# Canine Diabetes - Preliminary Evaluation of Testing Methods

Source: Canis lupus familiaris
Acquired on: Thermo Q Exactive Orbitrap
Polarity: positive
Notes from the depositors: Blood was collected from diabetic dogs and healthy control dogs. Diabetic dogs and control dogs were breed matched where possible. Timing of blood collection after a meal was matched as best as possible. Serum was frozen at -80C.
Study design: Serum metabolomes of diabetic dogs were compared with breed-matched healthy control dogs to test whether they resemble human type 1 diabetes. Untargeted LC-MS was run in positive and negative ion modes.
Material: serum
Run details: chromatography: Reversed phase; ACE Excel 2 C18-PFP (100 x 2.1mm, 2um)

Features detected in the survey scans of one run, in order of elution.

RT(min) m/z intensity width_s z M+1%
10.96 82.5371 3.0e5 11 - -
10.97 90.5067 8.0e5 7 - -
10.97 366.2841 1.8e5 4 1 26
10.98 82.0221 5.9e5 2 - -
10.98 83.5168 1.9e5 3 - -
10.98 89.5066 9.7e5 1 - -
10.98 90.5067 8.4e5 3 - -
10.99 89.0081 2.1e5 5 - -
10.99 74.0601 5.9e5 11 - -
10.99 104.1067 4.7e5 5 - -
11.00 327.1405 2.3e5 3 1 18
11.01 83.5168 1.9e5 2 - -
11.01 92.5223 2.9e5 9 - -
11.02 89.5066 9.6e5 2 - -
11.03 90.5067 9.1e5 1 - -
11.03 261.1090 6.6e5 3 1 14
11.03 89.5066 9.3e5 1 - -
11.03 91.5044 3.6e5 4 - -
11.04 82.0221 5.2e5 5 - -
11.04 239.1271 1.7e5 3 1 18
11.04 90.5067 8.8e5 4 - -
11.04 83.5168 1.8e5 1 - -
11.06 95.0438 3.1e5 30 - -
11.06 89.0081 2.3e5 3 - -
11.06 83.5168 2.0e5 3 - -
11.06 192.1378 9.9e5 2 1 14
11.06 313.2363 7.8e5 2 1 21
11.06 295.2259 5.3e5 2 1 23
11.06 348.2734 3.0e5 2 1 21
11.06 235.1134 1.9e5 2 2 32
11.06 89.5066 1.0e6 1 - -
11.06 205.6137 8.8e5 2 2 22
11.07 327.1404 3.5e5 3 1 17
11.07 222.1189 2.9e5 4 2 28
11.07 213.6000 1.8e5 2 2 26
11.07 91.5044 3.4e5 3 - -
11.08 427.2656 1.4e6 4 1 24
11.08 405.2835 6.2e5 4 1 25
11.08 195.1739 2.8e5 2 1 18
11.08 89.0081 2.1e5 2 - -
11.08 616.4622 1.9e5 5 1 37
11.09 199.1688 2.3e5 3 - -
11.10 102.0608 2.9e5 22 - -
11.11 89.5066 1.1e6 4 - -
11.11 91.5044 4.3e5 2 - -
11.11 94.5456 2.7e5 48 - -
11.11 89.0080 2.4e5 1 - -
11.11 83.5168 2.0e5 1 - -
11.12 82.5371 2.4e5 2 - -
11.13 82.0221 5.6e5 4 - -
11.14 209.0915 3.6e5 2 - -
11.14 102.0063 2.7e5 1 - -
11.14 83.5168 1.8e5 5 - -
11.14 253.0811 9.3e5 2 1 13
11.14 82.5370 2.4e5 1 - -
11.15 181.0403 3.2e5 3 2 21
11.15 88.0756 2.6e5 13 - -
11.16 89.5066 1.0e6 1 - -
11.16 70.0125 6.4e5 16 - -
11.16 92.5223 3.1e5 11 - -
11.16 188.0702 7.5e5 2 1 12
11.17 157.1220 2.3e5 7 1 7
11.17 456.3521 2.1e5 9 1 28
11.17 134.0445 5.4e5 2 - -
11.17 82.0220 5.4e5 2 - -
11.17 196.0964 3.7e5 2 1 10
11.18 89.0081 2.4e5 4 - -
11.19 89.5066 1.0e6 3 - -
11.21 90.5067 1.1e6 7 - -
11.21 83.5168 2.0e5 2 - -
11.21 79.0178 1.8e5 9 - -
11.22 102.0062 2.8e5 7 - -
11.22 89.0081 2.6e5 2 - -
11.22 412.3256 2.4e5 6 1 23
11.23 88.0756 2.4e5 4 - -
11.24 82.0221 5.2e5 3 - -
11.25 91.5044 4.3e5 8 - -
11.26 215.1636 4.1e5 3 1 14
11.26 91.5044 4.5e5 1 - -
11.26 89.0080 2.3e5 2 - -
11.26 83.5168 1.9e5 2 - -
11.27 70.0124 6.0e5 4 - -
11.27 82.5371 2.6e5 7 - -
11.27 197.1531 1.9e5 4 1 16
11.27 89.5066 9.7e5 1 - -
11.28 83.5168 1.9e5 2 - -
11.29 82.0220 5.3e5 1 - -
11.29 82.5370 2.3e5 1 - -
11.30 134.0445 4.5e5 2 - -
11.30 92.5223 2.7e5 8 - -
11.30 538.3492 2.2e5 2 1 30
11.31 174.6012 4.6e5 13 - -
11.31 89.0081 2.6e5 3 - -
11.32 158.1536 1.3e6 2 1 10
11.32 91.5044 5.1e5 3 - -
11.32 193.1584 1.8e5 16 - -
11.32 268.1875 4.3e5 16 - -
11.33 82.0221 5.1e5 3 - -
11.34 89.5066 9.7e5 1 - -
11.34 211.1687 2.3e5 15 - -
